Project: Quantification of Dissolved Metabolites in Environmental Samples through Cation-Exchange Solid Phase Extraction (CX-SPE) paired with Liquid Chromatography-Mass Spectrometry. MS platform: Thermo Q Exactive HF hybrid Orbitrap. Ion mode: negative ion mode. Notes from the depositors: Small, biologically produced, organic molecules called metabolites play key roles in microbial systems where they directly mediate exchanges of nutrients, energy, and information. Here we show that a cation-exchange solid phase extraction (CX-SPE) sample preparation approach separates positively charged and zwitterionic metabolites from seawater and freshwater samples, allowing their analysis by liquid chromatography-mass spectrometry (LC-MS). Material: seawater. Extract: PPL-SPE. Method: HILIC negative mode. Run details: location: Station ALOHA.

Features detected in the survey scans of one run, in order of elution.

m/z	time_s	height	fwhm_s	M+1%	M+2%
183.031	4	7.8e4	4	-	-
225.046	4	6.4e4	5	-	-
242.050	4	4.9e4	4	-	-
244.065	5	1.1e5	4	-	-
78.991	6	1.4e5	4	-	-
94.004	6	9.5e4	7	-	-
101.982	6	9.0e4	4	-	-
121.003	6	6.4e4	4	-	-
112.014	7	2.5e5	5	-	-
128.009	7	1.7e5	4	-	-
120.019	7	1.6e5	4	-	-
123.030	7	1.2e5	4	-	-
111.030	7	1.1e5	5	-	-
126.030	7	1.1e5	8	-	-
141.020	7	1.1e5	8	-	-
98.955	7	1.0e5	6	-	-
96.019	7	9.7e4	4	-	-
127.014	7	9.0e4	5	-	-
123.019	7	8.6e4	51	-	-
159.031	7	7.8e4	4	-	-
135.019	7	6.6e4	17	-	-
119.035	7	6.3e4	7	-	-
135.043	7	5.7e4	4	-	-
132.020	7	5.5e4	14	-	-
112.003	7	5.1e4	15	-	-
141.030	7	4.8e4	18	-	-
139.014	7	4.6e4	7	-	-
136.891	8	2.5e5	6	-	-
114.933	8	1.9e5	5	-	-
61.017	8	1.6e5	11	-	-
82.953	8	1.1e5	4	-	-
63.991	8	1.0e5	8	-	-
109.941	8	9.8e4	6	-	-
100.003	8	9.8e4	7	-	-
138.910	8	7.6e4	7	-	-
103.014	8	5.9e4	5	-	-
118.941	8	5.9e4	8	-	-
139.937	8	5.8e4	6	-	-
137.024	8	5.4e4	10	-	-
62.984	8	5.1e4	6	-	-
